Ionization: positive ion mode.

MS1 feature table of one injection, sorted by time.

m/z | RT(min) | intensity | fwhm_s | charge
794.176 | 4.89 | 5.2e1 | 2 | -
413.067 | 4.89 | 3.2e1 | 4 | -
648.081 | 4.89 | 3.1e1 | 6 | -
211.129 | 4.89 | 1.2e1 | 3 | -
385.128 | 4.91 | 5.2e1 | 5 | -
111.982 | 4.91 | 2.1e1 | 13 | -
184.980 | 4.91 | 1.1e1 | 5 | -
596.272 | 4.92 | 1.2e1 | 4 | -
347.074 | 4.93 | 5.7e1 | 4 | -
114.971 | 4.95 | 1.8e1 | 5 | -
186.955 | 4.96 | 4.7e1 | 12 | -
273.166 | 4.98 | 1.5e1 | 3 | -
578.152 | 4.98 | 1.1e1 | 7 | -
594.266 | 5.01 | 3.4e1 | 7 | -
182.977 | 5.01 | 1.4e1 | 5 | -
546.108 | 5.01 | 1.5e1 | 3 | -
169.976 | 5.01 | 1.4e1 | 6 | -
672.189 | 5.01 | 1.3e1 | 4 | -
771.220 | 5.02 | 2.9e1 | 3 | -
510.229 | 5.03 | 2.6e1 | 2 | -
110.018 | 5.03 | 1.6e1 | 9 | -
331.084 | 5.04 | 1.6e1 | 5 | -
738.098 | 5.05 | 1.3e1 | 4 | -
656.181 | 5.06 | 1.9e1 | 4 | -
569.809 | 5.06 | 1.1e1 | 4 | -
609.181 | 5.07 | 6.5e1 | 3 | -
117.935 | 5.07 | 1.2e1 | 4 | -
186.954 | 5.07 | 3.8e1 | 6 | -
113.964 | 5.10 | 6.6e1 | 29 | -
143.956 | 5.10 | 1.1e1 | 6 | -
115.964 | 5.11 | 2.5e1 | 10 | -
509.119 | 5.11 | 2.0e1 | 4 | -
626.172 | 5.12 | 3.9e1 | 4 | -
111.986 | 5.13 | 2.6e1 | 4 | -
317.026 | 5.14 | 3.5e1 | 4 | -
787.202 | 5.14 | 3.0e1 | 3 | 1
141.958 | 5.15 | 4.7e1 | 12 | -
801.218 | 5.16 | 6.5e1 | 5 | -
110.017 | 5.18 | 2.4e1 | 7 | -
639.194 | 5.18 | 3.2e1 | 3 | -
139.980 | 5.18 | 1.1e1 | 5 | -
112.014 | 5.19 | 2.3e1 | 9 | -
158.002 | 5.20 | 1.3e1 | 10 | -
186.955 | 5.21 | 4.1e1 | 7 | -
154.991 | 5.22 | 1.7e1 | 7 | -
209.151 | 5.23 | 2.1e1 | 2 | -
263.978 | 5.24 | 2.3e1 | 2 | -
111.983 | 5.26 | 2.7e1 | 15 | -
169.981 | 5.26 | 1.3e1 | 3 | -
114.973 | 5.27 | 1.5e1 | 8 | -
592.048 | 5.29 | 6.3e1 | 3 | -
590.081 | 5.29 | 2.4e1 | 4 | -
354.094 | 5.29 | 2.3e1 | 4 | -
331.083 | 5.30 | 4.4e1 | 4 | -
636.038 | 5.30 | 1.3e1 | 4 | -
331.077 | 5.31 | 6.1e1 | 4 | -
496.135 | 5.31 | 5.2e1 | 4 | -
829.180 | 5.31 | 3.5e1 | 4 | -
589.079 | 5.31 | 2.1e1 | 4 | -
115.964 | 5.31 | 1.6e1 | 5 | -
214.178 | 5.32 | 5.2e1 | 5 | 1
830.164 | 5.32 | 1.9e1 | 4 | -
469.044 | 5.32 | 1.8e1 | 3 | -
159.967 | 5.32 | 1.5e1 | 7 | -
464.112 | 5.33 | 3.4e1 | 4 | -
139.986 | 5.33 | 1.0e1 | 3 | -
195.134 | 5.35 | 3.4e1 | 4 | -
191.139 | 5.37 | 1.8e1 | 4 | -
130.966 | 5.38 | 6.7e1 | 64 | -
128.951 | 5.39 | 7.2e1 | 61 | -
117.938 | 5.39 | 1.1e1 | 6 | -
114.969 | 5.40 | 1.6e1 | 10 | -
100.510 | 5.41 | 1.7e1 | 4 | -
115.959 | 5.42 | 1.6e1 | 5 | -
100.506 | 5.42 | 1.6e1 | 8 | -
154.996 | 5.44 | 1.3e1 | 5 | -
112.961 | 5.45 | 1.8e1 | 7 | -
143.961 | 5.45 | 1.1e1 | 6 | -
182.981 | 5.45 | 1.2e1 | 4 | -
159.964 | 5.46 | 1.4e1 | 6 | -
659.191 | 5.47 | 3.2e1 | 4 | -
169.976 | 5.47 | 2.1e1 | 7 | -
141.960 | 5.49 | 4.7e1 | 22 | -
111.979 | 5.49 | 2.3e1 | 9 | -
154.988 | 5.49 | 1.7e1 | 6 | -
156.965 | 5.50 | 1.1e1 | 5 | -
145.932 | 5.51 | 1.5e1 | 4 | -
745.195 | 5.52 | 4.2e1 | 5 | -
754.255 | 5.53 | 4.7e1 | 6 | -
111.984 | 5.53 | 2.3e1 | 4 | -
714.194 | 5.53 | 1.2e1 | 4 | -
759.216 | 5.54 | 4.6e1 | 4 | -
100.506 | 5.54 | 2.2e1 | 4 | -
114.971 | 5.55 | 1.9e1 | 6 | -
143.951 | 5.55 | 1.2e1 | 4 | -
117.934 | 5.55 | 1.0e1 | 5 | -
171.991 | 5.56 | 1.3e1 | 3 | -
115.968 | 5.56 | 1.7e1 | 6 | -
158.004 | 5.56 | 1.3e1 | 3 | -
186.955 | 5.59 | 4.8e1 | 12 | -
169.976 | 5.59 | 1.5e1 | 5 | -
115.964 | 5.60 | 2.0e1 | 16 | -
141.958 | 5.62 | 5.1e1 | 19 | -
719.205 | 5.64 | 5.2e1 | 6 | -
112.015 | 5.65 | 3.0e1 | 32 | -
117.955 | 5.66 | 1.3e1 | 5 | -
111.018 | 5.67 | 6.2e1 | 26 | -
568.161 | 5.67 | 1.2e1 | 5 | -
113.014 | 5.68 | 1.1e1 | 3 | -
567.166 | 5.69 | 3.4e1 | 5 | -
111.982 | 5.69 | 2.4e1 | 6 | -
159.962 | 5.70 | 1.5e1 | 4 | -
186.956 | 5.71 | 5.1e1 | 24 | -
145.929 | 5.71 | 1.5e1 | 5 | -
303.879 | 5.71 | 1.0e1 | 6 | -
128.951 | 5.72 | 6.4e1 | 11 | -
158.002 | 5.77 | 1.3e1 | 5 | -
111.519 | 5.77 | 1.2e1 | 2 | -
213.149 | 5.78 | 4.4e1 | 5 | -
100.509 | 5.78 | 2.0e1 | 16 | -
331.080 | 5.78 | 1.4e1 | 3 | -
171.993 | 5.80 | 1.8e1 | 6 | -
140.995 | 5.80 | 1.1e1 | 4 | -
412.032 | 5.81 | 2.1e1 | 4 | -
110.018 | 5.81 | 2.1e1 | 23 | -
114.974 | 5.81 | 1.4e1 | 8 | -
579.129 | 5.83 | 5.0e1 | 5 | -
112.960 | 5.83 | 1.9e1 | 3 | -
759.216 | 5.83 | 1.2e1 | 4 | -
145.929 | 5.85 | 1.8e1 | 5 | -
227.024 | 5.85 | 1.7e1 | 4 | -
156.969 | 5.88 | 1.4e1 | 5 | -
171.156 | 5.89 | 1.1e1 | 4 | -
139.038 | 5.89 | 3.1e1 | 4 | -
115.967 | 5.89 | 1.8e1 | 3 | -
111.518 | 5.90 | 1.2e1 | 3 | -
232.975 | 5.90 | 1.0e1 | 4 | -
100.506 | 5.91 | 1.9e1 | 6 | -
126.961 | 5.92 | 1.6e1 | 5 | -
527.146 | 5.92 | 1.0e1 | 4 | -
358.140 | 5.93 | 1.9e1 | 4 | -
114.971 | 5.93 | 1.8e1 | 6 | -
515.246 | 5.93 | 1.2e1 | 5 | -
156.962 | 5.94 | 1.0e1 | 5 | -
143.962 | 5.96 | 1.3e1 | 8 | -
112.015 | 5.97 | 2.7e1 | 5 | -
1464.563 | 5.97 | 1.9e1 | 5 | -
171.993 | 5.97 | 1.4e1 | 6 | -
1278.971 | 5.98 | 1.0e1 | 7 | -
159.966 | 6.00 | 1.5e1 | 5 | -
117.961 | 6.02 | 1.1e1 | 3 | -
112.958 | 6.05 | 2.1e1 | 4 | -
111.982 | 6.07 | 2.5e1 | 8 | -
171.992 | 6.07 | 1.7e1 | 9 | -
149.949 | 6.07 | 1.7e1 | 12 | -
660.203 | 6.08 | 1.1e1 | 5 | -
111.017 | 6.09 | 6.5e1 | 16 | -
112.013 | 6.09 | 2.8e1 | 4 | -
111.520 | 6.10 | 1.0e1 | 3 | -
671.181 | 6.12 | 2.4e1 | 4 | -
527.142 | 6.12 | 1.2e1 | 4 | -
141.961 | 6.14 | 5.0e1 | 6 | -
112.963 | 6.14 | 2.3e1 | 3 | -
112.016 | 6.15 | 3.1e1 | 10 | -
186.956 | 6.16 | 5.3e1 | 7 | -
115.964 | 6.17 | 2.5e1 | 21 | -
114.969 | 6.17 | 1.8e1 | 7 | -
110.016 | 6.18 | 2.1e1 | 18 | -
557.168 | 6.22 | 2.3e1 | 4 | -
557.159 | 6.24 | 3.0e1 | 4 | -
112.958 | 6.24 | 2.2e1 | 5 | -
154.991 | 6.25 | 2.4e1 | 11 | -
114.978 | 6.25 | 1.3e1 | 5 | -
145.934 | 6.27 | 1.8e1 | 9 | -
690.227 | 6.29 | 1.1e1 | 4 | -
169.974 | 6.30 | 1.7e1 | 5 | -
182.977 | 6.30 | 1.5e1 | 6 | -
117.932 | 6.31 | 1.5e1 | 4 | -
149.951 | 6.31 | 1.1e1 | 17 | -
689.197 | 6.32 | 3.9e1 | 4 | 1
430.122 | 6.32 | 3.6e1 | 5 | -
139.984 | 6.33 | 1.4e1 | 6 | -
114.969 | 6.33 | 1.4e1 | 4 | -
179.140 | 6.33 | 1.9e1 | 6 | -
431.132 | 6.33 | 1.4e1 | 5 | -
186.956 | 6.34 | 5.5e1 | 16 | -
797.265 | 6.38 | 6.0e1 | 6 | -
171.993 | 6.38 | 1.8e1 | 4 | -
114.972 | 6.38 | 1.4e1 | 7 | -
111.981 | 6.39 | 2.7e1 | 19 | -
241.875 | 6.39 | 1.2e1 | 4 | -
142.963 | 6.40 | 1.0e1 | 5 | -
873.173 | 6.41 | 6.7e1 | 6 | -
832.156 | 6.41 | 1.4e1 | 4 | -
873.160 | 6.43 | 5.8e1 | 5 | -
258.883 | 6.43 | 1.0e1 | 3 | -
141.961 | 6.44 | 5.0e1 | 7 | -
659.091 | 6.44 | 1.0e1 | 3 | -
556.150 | 6.44 | 2.2e1 | 5 | -
149.949 | 6.44 | 1.3e1 | 3 | -
159.962 | 6.46 | 2.1e1 | 6 | -
157.998 | 6.46 | 1.2e1 | 3 | -
143.960 | 6.48 | 1.4e1 | 2 | -
269.133 | 6.49 | 2.2e1 | 3 | -
145.926 | 6.50 | 1.7e1 | 4 | -
117.938 | 6.50 | 1.1e1 | 4 | -
158.003 | 6.54 | 1.4e1 | 6 | -
112.957 | 6.55 | 1.6e1 | 9 | -
143.959 | 6.60 | 1.2e1 | 10 | -
100.507 | 6.61 | 2.3e1 | 18 | -
156.962 | 6.61 | 1.3e1 | 7 | -
800.296 | 6.61 | 1.2e1 | 4 | -
117.933 | 6.62 | 1.3e1 | 2 | -
567.299 | 6.64 | 1.1e1 | 4 | -
140.994 | 6.64 | 1.1e1 | 7 | -
171.990 | 6.67 | 2.1e1 | 7 | -
114.969 | 6.67 | 1.8e1 | 10 | -
100.508 | 6.68 | 1.6e1 | 5 | -
115.965 | 6.70 | 2.2e1 | 15 | -
112.957 | 6.72 | 1.8e1 | 8 | -
111.983 | 6.73 | 3.0e1 | 14 | -
236.946 | 6.73 | 1.1e1 | 4 | -
258.886 | 6.76 | 1.4e1 | 5 | -
112.015 | 6.76 | 3.7e1 | 45 | -
114.971 | 6.76 | 1.9e1 | 4 | -
117.934 | 6.77 | 1.1e1 | 6 | -
182.976 | 6.79 | 1.9e1 | 3 | -
145.927 | 6.81 | 2.3e1 | 4 | -
149.946 | 6.82 | 1.5e1 | 4 | -
117.961 | 6.82 | 1.3e1 | 6 | -
115.964 | 6.84 | 2.4e1 | 8 | -
110.018 | 6.85 | 2.4e1 | 29 | -
186.956 | 6.86 | 5.9e1 | 18 | -
141.963 | 6.87 | 5.6e1 | 6 | -
156.974 | 6.91 | 1.8e1 | 7 | -
111.518 | 6.91 | 1.1e1 | 11 | -
110.017 | 6.93 | 3.9e1 | 8 | -
182.984 | 6.93 | 1.8e1 | 4 | -
154.992 | 6.93 | 1.8e1 | 4 | -
141.959 | 6.94 | 5.5e1 | 21 | -
159.962 | 6.94 | 1.9e1 | 10 | -
171.994 | 6.95 | 1.6e1 | 8 | -
303.889 | 6.98 | 1.0e1 | 2 | -
169.975 | 7.00 | 1.7e1 | 5 | -
158.002 | 7.03 | 1.3e1 | 6 | -
110.017 | 7.04 | 2.6e1 | 6 | -
169.977 | 7.05 | 2.2e1 | 13 | -
112.957 | 7.06 | 1.6e1 | 6 | -
154.984 | 7.08 | 2.0e1 | 6 | -
115.966 | 7.09 | 2.3e1 | 8 | -
171.991 | 7.09 | 2.1e1 | 11 | -
100.508 | 7.09 | 2.1e1 | 18 | -
158.005 | 7.11 | 1.2e1 | 5 | -
111.521 | 7.12 | 1.5e1 | 5 | -
276.205 | 7.13 | 4.0e1 | 3 | -
307.084 | 7.14 | 2.6e1 | 6 | -
159.963 | 7.15 | 1.8e1 | 6 | -
258.886 | 7.15 | 1.2e1 | 5 | -
266.055 | 7.16 | 3.5e1 | 7 | -
235.169 | 7.16 | 1.3e1 | 7 | -
195.136 | 7.18 | 6.8e1 | 5 | -
213.146 | 7.18 | 1.5e1 | 5 | -
163.038 | 7.18 | 1.5e1 | 5 | -
266.060 | 7.19 | 4.6e1 | 5 | -
352.223 | 7.19 | 3.7e1 | 4 | -
149.132 | 7.19 | 2.6e1 | 6 | -
711.375 | 7.19 | 2.3e1 | 7 | -
112.954 | 7.20 | 1.8e1 | 4 | -
387.159 | 7.20 | 1.0e1 | 2 | -
100.506 | 7.22 | 2.0e1 | 5 | -
139.988 | 7.23 | 2.1e1 | 4 | -
171.995 | 7.23 | 2.0e1 | 7 | -
182.973 | 7.24 | 1.8e1 | 4 | -
156.960 | 7.24 | 1.7e1 | 6 | -
303.883 | 7.25 | 1.4e1 | 4 | -
115.966 | 7.26 | 2.4e1 | 6 | -
111.515 | 7.26 | 1.1e1 | 6 | -
186.960 | 7.26 | 5.4e1 | 4 | -
169.975 | 7.27 | 1.6e1 | 4 | -
184.975 | 7.28 | 1.4e1 | 4 | -
527.153 | 7.29 | 5.1e1 | 7 | -
241.888 | 7.31 | 2.0e1 | 4 | -
171.991 | 7.33 | 1.8e1 | 8 | -
112.958 | 7.36 | 2.1e1 | 10 | -
114.969 | 7.36 | 1.8e1 | 21 | -
111.520 | 7.36 | 1.2e1 | 5 | -
158.001 | 7.37 | 1.5e1 | 5 | -
169.972 | 7.39 | 2.3e1 | 4 | -
159.964 | 7.42 | 2.1e1 | 4 | -
110.016 | 7.43 | 3.8e1 | 12 | -
115.964 | 7.43 | 2.2e1 | 6 | -
111.984 | 7.46 | 3.5e1 | 12 | -
111.518 | 7.46 | 1.5e1 | 6 | -
186.955 | 7.47 | 6.2e1 | 12 | -
169.979 | 7.47 | 2.4e1 | 11 | -
145.928 | 7.47 | 1.3e1 | 4 | -
157.999 | 7.48 | 1.2e1 | 11 | -
117.938 | 7.48 | 1.1e1 | 6 | -
112.015 | 7.49 | 4.6e1 | 39 | -
241.882 | 7.50 | 1.8e1 | 6 | -
184.981 | 7.50 | 1.4e1 | 5 | -
112.958 | 7.51 | 2.8e1 | 4 | -
139.985 | 7.53 | 1.7e1 | 5 | -
147.119 | 7.53 | 1.7e1 | 6 | -
171.992 | 7.53 | 1.9e1 | 8 | -
165.125 | 7.54 | 2.7e1 | 7 | -
117.933 | 7.55 | 1.1e1 | 3 | -
111.515 | 7.57 | 1.0e1 | 5 | -
307.089 | 7.58 | 6.4e1 | 5 | -
366.150 | 7.59 | 5.4e1 | 6 | -
715.402 | 7.59 | 3.9e1 | 6 | -
159.115 | 7.59 | 2.4e1 | 6 | -
147.114 | 7.59 | 1.4e1 | 4 | -
266.058 | 7.59 | 6.2e1 | 7 | -
385.165 | 7.59 | 4.4e1 | 8 | -
182.971 | 7.59 | 1.7e1 | 6 | -
156.967 | 7.59 | 1.5e1 | 4 | -
114.970 | 7.59 | 1.4e1 | 9 | -
307.086 | 7.61 | 5.7e1 | 6 | -
111.983 | 7.61 | 2.8e1 | 10 | -
177.125 | 7.61 | 2.4e1 | 4 | -
387.161 | 7.62 | 3.4e1 | 6 | -
717.401 | 7.63 | 1.7e1 | 5 | -
167.140 | 7.63 | 1.6e1 | 7 | -
354.236 | 7.64 | 4.6e1 | 9 | -
149.127 | 7.64 | 3.3e1 | 3 | -
135.116 | 7.65 | 2.7e1 | 5 | -
599.319 | 7.66 | 3.5e1 | 4 | -
121.102 | 7.66 | 1.3e1 | 9 | -
119.086 | 7.67 | 2.1e1 | 8 | -
180.145 | 7.68 | 4.7e1 | 9 | -
268.083 | 7.69 | 3.2e1 | 5 | -
162.137 | 7.69 | 3.0e1 | 4 | -
271.084 | 7.70 | 5.9e1 | 9 | -
186.954 | 7.70 | 5.6e1 | 7 | -
102.021 | 7.70 | 1.1e1 | 4 | -
483.236 | 7.71 | 4.5e1 | 5 | -
273.078 | 7.71 | 2.2e1 | 5 | -
128.953 | 7.72 | 6.0e1 | 4 | -
141.956 | 7.72 | 4.8e1 | 4 | -
137.131 | 7.72 | 2.7e1 | 6 | -
133.100 | 7.72 | 2.0e1 | 7 | -
113.963 | 7.73 | 6.0e1 | 6 | -
162.141 | 7.74 | 3.0e1 | 3 | -
159.962 | 7.75 | 1.8e1 | 6 | -
154.997 | 7.75 | 1.5e1 | 6 | -
112.517 | 7.75 | 1.0e1 | 13 | -
158.001 | 7.76 | 1.2e1 | 5 | -
113.016 | 7.76 | 1.1e1 | 3 | -
100.508 | 7.78 | 2.5e1 | 26 | -
241.884 | 7.80 | 2.3e1 | 11 | -
117.956 | 7.80 | 1.4e1 | 5 | -
141.958 | 7.81 | 5.6e1 | 12 | -
171.995 | 7.81 | 1.7e1 | 10 | -
186.957 | 7.82 | 6.1e1 | 8 | 1
145.931 | 7.83 | 2.4e1 | 7 | -
157.996 | 7.83 | 1.7e1 | 4 | -
149.948 | 7.83 | 1.4e1 | 7 | -
115.964 | 7.84 | 2.5e1 | 37 | -
111.982 | 7.85 | 3.2e1 | 5 | -
114.076 | 7.86 | 1.1e1 | 2 | -
143.958 | 7.86 | 1.9e1 | 3 | -
258.887 | 7.89 | 1.5e1 | 7 | -
607.309 | 7.90 | 4.7e1 | 7 | -
171.988 | 7.90 | 2.1e1 | 10 | -
679.254 | 7.90 | 1.2e1 | 4 | -
684.269 | 7.90 | 1.0e1 | 3 | -
550.308 | 7.91 | 6.4e1 | 5 | -
149.954 | 7.91 | 1.5e1 | 4 | -
169.971 | 7.91 | 2.0e1 | 5 | -
531.288 | 7.92 | 3.5e1 | 3 | 1
257.222 | 7.92 | 2.4e1 | 5 | -
111.517 | 7.92 | 1.6e1 | 4 | -
639.233 | 7.93 | 3.6e1 | 4 | -
608.302 | 7.93 | 2.1e1 | 6 | -
531.294 | 7.94 | 4.3e1 | 5 | -
111.983 | 7.95 | 3.1e1 | 13 | -
171.995 | 7.96 | 1.8e1 | 5 | -
485.289 | 7.97 | 1.1e1 | 6 | -
100.509 | 7.98 | 2.8e1 | 19 | -
283.236 | 7.98 | 2.7e1 | 6 | -
636.218 | 7.98 | 1.8e1 | 4 | -
158.001 | 7.98 | 1.1e1 | 6 | -
638.231 | 7.99 | 6.1e1 | 11 | -
301.252 | 7.99 | 5.3e1 | 10 | -
680.266 | 7.99 | 1.9e1 | 3 | -
145.931 | 8.00 | 2.1e1 | 5 | -
241.881 | 8.00 | 2.0e1 | 4 | -
679.271 | 8.00 | 1.3e1 | 6 | -
112.960 | 8.01 | 2.9e1 | 9 | -
139.986 | 8.02 | 2.6e1 | 8 | -
186.958 | 8.05 | 5.7e1 | 10 | -
186.954 | 8.07 | 5.0e1 | 4 | -
171.995 | 8.07 | 1.8e1 | 5 | -
111.519 | 8.08 | 2.2e1 | 10 | -
145.928 | 8.09 | 1.8e1 | 5 | -
141.958 | 8.10 | 5.4e1 | 4 | -
303.883 | 8.11 | 1.5e1 | 10 | -
157.998 | 8.11 | 1.2e1 | 5 | -
149.950 | 8.12 | 1.6e1 | 3 | -
